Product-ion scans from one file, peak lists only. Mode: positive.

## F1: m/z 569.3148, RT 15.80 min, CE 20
strong (>30%): 569.315
medium (5-30%): 393.062 178.229
weak (<5%): 285.026 530.601 59.996 132.964 143.049 129.121 239.983 185.058 345.014 514.609 397.712

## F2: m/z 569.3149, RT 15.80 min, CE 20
strong (>30%): 569.315
medium (5-30%): 332.095
weak (<5%): 300.069 490.347 123.080 211.074 328.899 345.782 396.483 510.198 403.127 161.889 273.136 376.707

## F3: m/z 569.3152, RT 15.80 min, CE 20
strong (>30%): 569.315
weak (<5%): 315.968 93.050 548.980 350.736 364.664 432.849 455.126 410.307 247.297 524.811 153.887 348.668 458.056

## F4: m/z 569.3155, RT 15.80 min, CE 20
strong (>30%): 569.315
medium (5-30%): 332.095
weak (<5%): 300.069 211.076 178.229 253.031 351.340 298.812 343.879 97.879 109.093 121.051 268.204

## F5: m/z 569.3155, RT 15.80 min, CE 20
strong (>30%): 569.314
medium (5-30%): 332.095 300.069 475.032
weak (<5%): 322.772 205.161 314.178 103.049 89.995 211.075 199.037 219.942

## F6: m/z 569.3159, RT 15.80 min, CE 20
strong (>30%): 569.315
weak (<5%): 425.793 363.002 458.006 196.770 332.095 223.075 231.937 323.904 175.837 75.941 499.815 185.111 503.779

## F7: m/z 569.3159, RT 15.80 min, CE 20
strong (>30%): 569.315
weak (<5%): 559.924 54.027 131.173 297.779 362.228 458.237 229.962 426.959 118.842 185.047 71.038

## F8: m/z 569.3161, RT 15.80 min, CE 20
strong (>30%): 569.315
weak (<5%): 178.226 57.966 385.120 513.318 244.808 259.315 222.944 316.361 61.043 506.618 409.165 445.013 475.582

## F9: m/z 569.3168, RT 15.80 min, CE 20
strong (>30%): 569.316
weak (<5%): 295.696 103.923 394.813 329.148 60.891 262.934 227.840 330.371 474.715 439.506 450.102 465.062 500.214

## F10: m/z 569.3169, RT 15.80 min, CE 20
strong (>30%): 569.315
medium (5-30%): 332.096
weak (<5%): 93.951 123.085 423.156 88.030 328.955 397.254 55.081 248.255 91.082 300.912 245.149 119.086

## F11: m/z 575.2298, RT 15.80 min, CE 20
strong (>30%): 575.229
medium (5-30%): 399.142 551.830 250.903
weak (<5%): 145.931 323.068 330.813 241.723 315.869 495.008 551.629 287.117 539.104 211.047

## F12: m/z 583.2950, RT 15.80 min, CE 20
strong (>30%): 583.295
weak (<5%): 407.173 387.941 331.243 312.727 308.187 60.916 315.837 71.101 401.801 59.905

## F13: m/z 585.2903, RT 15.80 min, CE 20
strong (>30%): 585.290
weak (<5%): 190.920 61.909 174.959

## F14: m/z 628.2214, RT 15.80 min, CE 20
strong (>30%): 276.160 452.192
weak (<5%): 452.225 469.731 257.024 252.022 331.752 485.022 353.136 192.789 441.377 384.394 349.804 182.081

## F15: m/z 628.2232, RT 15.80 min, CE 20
strong (>30%): 276.160 452.192
medium (5-30%): 178.229 435.662 250.168 587.889 457.460 171.219 154.079 215.897 544.311 429.345 524.534 158.818

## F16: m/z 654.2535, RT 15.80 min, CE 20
strong (>30%): 478.223 654.255
medium (5-30%): 182.118 178.225
weak (<5%): 163.103 436.877 612.881 531.787 547.618 643.341 258.160 169.112 239.043 171.197

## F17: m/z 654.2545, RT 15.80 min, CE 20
strong (>30%): 478.223 654.254
medium (5-30%): 182.118
weak (<5%): 478.263 340.888 165.968 309.277 232.294 465.867 532.404 518.741 107.054 469.054 117.152

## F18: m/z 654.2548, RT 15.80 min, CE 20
strong (>30%): 478.223 654.254
medium (5-30%): 182.118
weak (<5%): 210.001 66.068 114.066 488.105 607.197 108.878 508.928 120.131 117.879 87.031 221.269

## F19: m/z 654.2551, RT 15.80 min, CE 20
strong (>30%): 478.223 654.255
medium (5-30%): 182.118
weak (<5%): 381.668 416.047 287.998 352.921 245.885 505.061 549.779 335.907 448.471 156.918 287.198

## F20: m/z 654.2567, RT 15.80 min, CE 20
strong (>30%): 478.224 654.253
medium (5-30%): 182.118 52.009 466.666 91.128 473.894 60.036 473.186 473.029 511.782 478.885 306.342
weak (<5%): 181.150

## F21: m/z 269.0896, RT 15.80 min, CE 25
strong (>30%): 269.090
medium (5-30%): 136.062 252.159 165.971 81.033 95.085 130.049 246.044 81.070 205.122
weak (<5%): 187.112 227.059 201.948 183.982

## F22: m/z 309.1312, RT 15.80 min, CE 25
strong (>30%): 309.131
medium (5-30%): 229.049
weak (<5%): 178.227 265.110 137.046 105.892 267.871 170.060 184.978 264.031 182.822 143.001 65.943

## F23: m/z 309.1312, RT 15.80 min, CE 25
strong (>30%): 309.131
medium (5-30%): 229.050 178.226
weak (<5%): 170.060 229.133 137.046 228.913 267.089 120.028 136.006 196.103 278.859

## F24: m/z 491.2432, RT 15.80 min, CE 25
strong (>30%): 313.225 312.217
medium (5-30%): 362.201 412.135 216.124 253.144 256.155 314.233 330.228 203.115
weak (<5%): 449.077 144.102 371.044 431.066

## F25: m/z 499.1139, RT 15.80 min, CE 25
strong (>30%): 341.092
medium (5-30%): 323.060 383.103 323.082 359.103 309.065 499.116 178.226 393.086 449.465 365.092 86.021 323.182 67.928

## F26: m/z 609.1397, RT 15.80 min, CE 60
strong (>30%): 228.033 170.060
medium (5-30%): 246.044 275.070 257.060 178.227 239.050 83.976 218.048 315.924
weak (<5%): 101.986 142.065 255.044 227.049

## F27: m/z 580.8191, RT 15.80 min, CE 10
strong (>30%): 580.818
medium (5-30%): 231.171 501.174 515.269 515.771 572.717 54.942 524.835 519.012 287.926
weak (<5%): 123.960 402.477 69.028 243.221

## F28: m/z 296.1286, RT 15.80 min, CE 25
strong (>30%): 129.029 142.037 168.998 273.030 216.011 227.027
medium (5-30%): 250.039 111.042 213.024 257.051 120.047 164.049 255.032 138.034

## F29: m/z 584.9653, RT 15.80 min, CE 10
strong (>30%): 584.965 213.160 185.165
medium (5-30%): 86.097 326.244 214.164
weak (<5%): 248.014 354.802 243.132 230.029 508.830 456.082 293.882 101.911

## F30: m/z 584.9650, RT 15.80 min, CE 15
strong (>30%): 213.160 185.165 584.966
medium (5-30%): 86.097 326.245 186.168 214.164 514.583 514.919
weak (<5%): 408.237 442.293 227.176 185.130 500.722

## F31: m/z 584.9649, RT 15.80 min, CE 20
strong (>30%): 185.165 213.160 86.097
medium (5-30%): 199.181 326.245 227.177 214.164 186.169 178.229
weak (<5%): 514.247 125.098 349.773 72.081 405.865

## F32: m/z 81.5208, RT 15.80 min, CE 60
strong (>30%): 63.943
medium (5-30%): 56.965
weak (<5%): 67.042 64.942 54.034 53.039

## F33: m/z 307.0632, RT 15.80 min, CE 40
strong (>30%): 276.021
medium (5-30%): 198.024 167.073 226.019
weak (<5%): 84.960 93.070 246.981 56.965 134.096 247.989 137.060 135.035 109.065 91.054

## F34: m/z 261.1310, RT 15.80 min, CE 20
strong (>30%): 261.131

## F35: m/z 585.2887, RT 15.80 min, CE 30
strong (>30%): 585.289
medium (5-30%): 170.060 418.144 464.181 487.459 471.892 173.047 241.116 171.080 429.755 280.933 539.404 406.081 526.875

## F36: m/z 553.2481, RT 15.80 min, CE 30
strong (>30%): 553.248
medium (5-30%): 178.227 495.241 360.102 356.168 438.532 535.526 121.842 295.352 373.913 430.337
weak (<5%): 194.916 90.091 158.805

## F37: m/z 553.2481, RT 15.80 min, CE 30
strong (>30%): 553.248
medium (5-30%): 495.242
weak (<5%): 178.227 81.009 290.821 251.858 163.930 291.793 84.976 189.949 447.403 297.161 234.072 350.070

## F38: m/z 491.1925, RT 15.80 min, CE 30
strong (>30%): 374.150 299.117 257.107
medium (5-30%): 375.153 341.128 416.159 271.122 317.128 300.121
weak (<5%): 114.066 258.111 170.059 316.151 298.066

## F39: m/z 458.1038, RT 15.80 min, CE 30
strong (>30%): 170.060 301.049 319.060
medium (5-30%): 275.070 257.060 276.030 283.038 228.033 221.025
weak (<5%): 344.071 240.047 185.165 331.115 119.992

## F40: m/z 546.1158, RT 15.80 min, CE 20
strong (>30%): 370.083
medium (5-30%): 546.116

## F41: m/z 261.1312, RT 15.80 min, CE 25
strong (>30%): 261.131

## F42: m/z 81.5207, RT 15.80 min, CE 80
strong (>30%): 63.943
medium (5-30%): 56.965
weak (<5%): 64.942

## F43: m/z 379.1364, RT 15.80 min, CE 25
strong (>30%): 379.136
weak (<5%): 203.069 136.047 167.106 204.065

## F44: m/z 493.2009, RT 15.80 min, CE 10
strong (>30%): 493.199
weak (<5%): 182.117

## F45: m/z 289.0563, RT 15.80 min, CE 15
strong (>30%): 289.056
weak (<5%): 171.138 271.169 220.935 246.880 271.206 265.904 263.077

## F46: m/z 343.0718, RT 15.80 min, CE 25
strong (>30%): 301.050 319.060 275.070 257.060
medium (5-30%): 283.039 228.033 170.060 343.070 293.081 167.107 121.101 230.025 210.972
weak (<5%): 314.094

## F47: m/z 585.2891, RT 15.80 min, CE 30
strong (>30%): 585.288
weak (<5%): 277.096 170.060 365.148 321.122 418.143 347.138 233.070 464.181 303.112 391.164 541.254 251.080 409.174

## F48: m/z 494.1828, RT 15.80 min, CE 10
strong (>30%): 494.182 318.150

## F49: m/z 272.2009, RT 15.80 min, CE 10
strong (>30%): 272.201
weak (<5%): 248.900 230.890 227.085

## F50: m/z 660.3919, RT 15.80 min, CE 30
strong (>30%): 114.066
weak (<5%): 170.060

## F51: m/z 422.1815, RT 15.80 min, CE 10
strong (>30%): 422.181 246.149
medium (5-30%): 187.112 229.143
weak (<5%): 211.133

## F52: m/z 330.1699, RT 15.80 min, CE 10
strong (>30%): 330.170
weak (<5%): 313.096

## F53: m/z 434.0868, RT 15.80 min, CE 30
strong (>30%): 300.065 301.073 259.062 157.965 175.976 313.073 329.068 169.121 141.126 258.054 240.044 277.073 326.081
medium (5-30%): 129.970

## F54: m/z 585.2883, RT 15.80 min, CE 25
strong (>30%): 585.288

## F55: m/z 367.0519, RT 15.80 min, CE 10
strong (>30%): 367.052 341.073
medium (5-30%): 281.040 323.063 299.051 325.030 170.060 191.106
weak (<5%): 191.070 220.934 307.019

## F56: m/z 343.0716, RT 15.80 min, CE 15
strong (>30%): 301.050 343.071 319.060
medium (5-30%): 283.039 167.107 114.066 170.060 299.082 317.092
weak (<5%): 121.101 324.066 275.070 283.085 230.025

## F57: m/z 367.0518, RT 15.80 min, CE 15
strong (>30%): 367.052 281.040 341.072 299.051 191.105
medium (5-30%): 323.062 170.060 325.029 323.009 298.066 349.043 183.092 191.071 307.020

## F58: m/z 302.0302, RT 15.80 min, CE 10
strong (>30%): 226.999 147.043
weak (<5%): 116.070

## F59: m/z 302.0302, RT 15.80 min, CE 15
strong (>30%): 226.999 147.043
weak (<5%): 116.070

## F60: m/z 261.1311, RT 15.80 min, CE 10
strong (>30%): 261.131
weak (<5%): 237.908

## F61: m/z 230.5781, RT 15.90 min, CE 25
strong (>30%): 210.065 69.069 55.053 219.070 135.012 97.028 73.028 109.101 190.986 140.059 126.007 83.085 116.985 98.975

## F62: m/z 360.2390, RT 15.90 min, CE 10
strong (>30%): 360.238
weak (<5%): 183.102 184.105 250.940 354.007 116.959 316.121

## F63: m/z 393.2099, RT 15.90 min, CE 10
strong (>30%): 393.210
weak (<5%): 217.085 217.121 217.097 182.843 189.091 151.866 76.009 287.870 201.770 342.184 239.965 254.824 209.810

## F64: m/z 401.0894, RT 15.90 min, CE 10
strong (>30%): 401.089
medium (5-30%): 285.078
weak (<5%): 225.148 297.079 383.170 90.900 343.085 325.073 207.139 99.893 133.946 338.209 275.805 298.125

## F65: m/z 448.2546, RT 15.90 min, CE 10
strong (>30%): 448.254
medium (5-30%): 368.170
weak (<5%): 385.246 90.091 255.159 282.727 54.934 217.831 443.927 318.839 359.099 405.397 308.776 270.927

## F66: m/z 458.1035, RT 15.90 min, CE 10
strong (>30%): 458.103
medium (5-30%): 265.143
weak (<5%): 301.049 75.094 330.857 369.043 256.711 127.847 288.080 73.921 250.074 120.967 70.946 74.059

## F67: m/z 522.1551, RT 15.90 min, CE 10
strong (>30%): 522.155
weak (<5%): 504.312 257.750 164.971 72.945 159.104 146.934 157.047 94.930 346.885 462.179 480.988 219.079 74.055

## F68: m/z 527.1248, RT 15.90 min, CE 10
strong (>30%): 527.124
medium (5-30%): 351.109
weak (<5%): 178.227 350.105 358.071 369.994 459.277 138.988 360.218 336.000 135.947 504.599 261.808 64.909

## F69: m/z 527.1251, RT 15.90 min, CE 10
strong (>30%): 527.125
weak (<5%): 170.060 283.039 454.780 272.904 304.669 424.117 299.218 373.733 390.406 54.899 252.078 389.325 515.089

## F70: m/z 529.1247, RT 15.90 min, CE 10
strong (>30%): 529.123 488.063 487.103 469.091
medium (5-30%): 191.852 205.186 173.877 139.922 455.682 336.840 111.841 274.093 413.952 200.818

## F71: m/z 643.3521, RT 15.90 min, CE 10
strong (>30%): 643.352
weak (<5%): 463.701 153.068 297.726 151.144 78.975 80.038 434.898 162.100 58.045 109.060

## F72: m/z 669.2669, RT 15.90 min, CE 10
strong (>30%): 669.267 466.187 204.087
medium (5-30%): 186.076 290.154
weak (<5%): 428.169 178.227 68.985 290.929 266.005 226.218 512.312 598.794 320.254

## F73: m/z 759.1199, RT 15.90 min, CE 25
strong (>30%): 363.065 407.054
medium (5-30%): 232.999 178.227 206.011 251.010 130.066
weak (<5%): 408.023 425.065 250.003 198.053 319.073 292.013 301.722

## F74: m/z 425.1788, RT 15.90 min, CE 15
strong (>30%): 425.178 249.146
medium (5-30%): 249.110
weak (<5%): 365.090 309.100 178.214 407.136 217.219 249.076 365.128 232.106 84.105 202.827 130.918

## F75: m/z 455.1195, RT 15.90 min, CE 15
strong (>30%): 279.086 455.119
medium (5-30%): 279.157 279.121
weak (<5%): 165.092 129.102 441.206 359.865 192.138 169.049 116.068 106.856 403.758 80.917

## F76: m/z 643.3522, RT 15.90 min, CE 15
strong (>30%): 643.352
medium (5-30%): 170.061
weak (<5%): 576.679 152.856 324.728 332.855 292.194 353.372 86.974 159.025 549.873 139.981 172.079 229.198

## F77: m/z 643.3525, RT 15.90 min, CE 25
strong (>30%): 643.352
medium (5-30%): 170.061 486.175 145.913 467.037 399.098
weak (<5%): 294.793 326.680 272.102 415.450 485.171 452.713 600.378 573.897

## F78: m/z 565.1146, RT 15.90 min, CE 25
strong (>30%): 389.082 330.029 407.092 302.034
medium (5-30%): 292.050 250.039 274.039 286.039 390.050 348.040 328.051 232.028 260.024 288.018

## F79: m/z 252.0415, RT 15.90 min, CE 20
strong (>30%): 252.041 208.014 181.999
medium (5-30%): 228.913 228.925 163.988 250.025 223.904 210.903 200.919 205.999 241.915 155.975 226.941

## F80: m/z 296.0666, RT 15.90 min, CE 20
strong (>30%): 296.067 252.040
medium (5-30%): 208.014 273.042 255.054 232.928 273.026 273.064 244.886 255.032 255.016 272.881 158.996
weak (<5%): 272.866

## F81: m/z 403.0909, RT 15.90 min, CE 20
strong (>30%): 403.090 287.079
medium (5-30%): 245.068 299.078 341.089 209.153 269.068 227.164 327.074 273.064 345.084 357.083 315.074
weak (<5%): 227.057

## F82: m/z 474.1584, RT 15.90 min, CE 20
strong (>30%): 474.158
medium (5-30%): 298.126 298.170
weak (<5%): 263.127 297.167 298.106 178.214 177.031 449.776 154.068 245.098 106.894 189.853 245.117

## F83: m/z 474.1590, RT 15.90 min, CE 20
strong (>30%): 474.158
medium (5-30%): 298.126 298.170 178.228
weak (<5%): 154.068 297.168 298.107 263.128 460.208 458.740 387.881 195.960 388.731 326.077

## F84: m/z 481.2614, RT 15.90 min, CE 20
strong (>30%): 481.262
medium (5-30%): 305.158
weak (<5%): 304.155 245.165 305.134 305.102 434.866 444.953 477.353 244.152 64.015 465.173 66.031 101.887

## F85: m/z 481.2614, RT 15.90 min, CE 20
strong (>30%): 481.263
weak (<5%): 373.052 401.047 402.045 245.164 110.091 237.223 120.042 411.062 134.835 221.882 73.088 117.915 301.327

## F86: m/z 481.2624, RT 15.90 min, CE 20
strong (>30%): 481.263
weak (<5%): 305.101 306.170 305.136 159.954 328.943 400.427 214.163 249.158 254.281 243.742 96.070

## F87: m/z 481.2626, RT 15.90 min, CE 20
strong (>30%): 481.262
medium (5-30%): 305.158
weak (<5%): 305.136 245.165 305.187 304.154 282.905 442.012 134.974 202.884 228.097 72.925 59.967 148.930

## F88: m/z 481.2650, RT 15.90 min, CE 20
strong (>30%): 481.262
medium (5-30%): 305.158 304.155
weak (<5%): 271.993 203.070 362.290 215.747 348.753 151.061 102.893 309.101 388.885

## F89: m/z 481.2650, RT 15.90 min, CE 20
strong (>30%): 481.262 305.158
medium (5-30%): 304.154 203.070
weak (<5%): 245.165 204.074 305.104 305.137 126.890 330.355 239.165 123.032 438.313 196.881

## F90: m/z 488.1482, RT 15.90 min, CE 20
strong (>30%): 488.149
medium (5-30%): 227.064 296.122
weak (<5%): 372.052 330.041 312.121 294.106 425.927 253.079 232.817 278.324 276.098 418.492 416.793

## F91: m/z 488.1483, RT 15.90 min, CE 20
strong (>30%): 488.149
medium (5-30%): 227.064 296.121
weak (<5%): 312.121 114.066 313.848 456.023 52.061 184.832 310.089 251.953 337.984 316.911 81.108

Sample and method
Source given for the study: Homo sapiens
Project: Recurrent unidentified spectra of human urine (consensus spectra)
